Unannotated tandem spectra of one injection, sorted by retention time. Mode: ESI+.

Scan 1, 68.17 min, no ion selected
25-100%: 594.50	605.00	606.70	804.62	805.30	829.93	830.76	831.13	831.27	831.63

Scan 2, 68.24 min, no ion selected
25-100%: 605.20	605.40	762.20	787.90	804.65	805.10	806.33	816.30	830.62	831.00

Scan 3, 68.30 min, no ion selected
25-100%: 535.00	760.70	804.23	804.76	806.20	815.63	817.10	818.60	831.09	832.73

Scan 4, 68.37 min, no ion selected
25-100%: 419.40	480.50	480.80	604.37	763.70	805.07	805.47	830.33	831.90	852.00

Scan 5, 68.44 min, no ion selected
25-100%: 564.50	604.54	604.76	732.90	804.10	804.80	805.00	805.80	815.90	830.40

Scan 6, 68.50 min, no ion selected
25-100%: 565.40	567.30	593.10	761.90	804.20	805.00	814.90	830.80	852.07	899.80

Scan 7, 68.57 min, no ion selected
25-100%: 574.80	586.70	592.40	604.10	604.40	605.40	607.50	805.17	818.13	830.97

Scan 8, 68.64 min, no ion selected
25-100%: 604.20	605.40	706.00	804.80	816.90	829.97	833.00	856.33	856.47	857.40

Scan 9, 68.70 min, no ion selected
25-100%: 620.70	762.60	804.80	805.00	805.30	829.70	830.50	830.86	852.00	853.00

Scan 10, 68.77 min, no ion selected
25-100%: 604.66	720.60	806.50	830.37	831.50	834.10	898.74	900.10	901.60	980.60

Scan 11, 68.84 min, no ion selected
25-100%: 805.60	817.90	829.90	831.03	831.90	858.70	924.50	925.80	1117.00	1150.00

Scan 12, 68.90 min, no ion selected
25-100%: 457.80	480.70	708.70	761.10	804.80	816.20	830.67	873.00	1063.27	1134.00

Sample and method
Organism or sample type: Mus musculus
MS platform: ABI Sciex 4000 QTrap
Preparation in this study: Bligh and Dyer lipid extraction from 50 µg cell protein with PC and PE internal standards; reversed-phase C18 ( Acquity BEH) LC on ABI Sciex 4000 QTrap with neutral loss, precursor ion scan and MRM.
Material: cultured mouse embryonic fibroblasts
Method: reversed phase, PC detection
This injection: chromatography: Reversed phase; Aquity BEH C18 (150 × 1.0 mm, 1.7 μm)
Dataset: Lipidomics study of the cells defective in peroxisome division
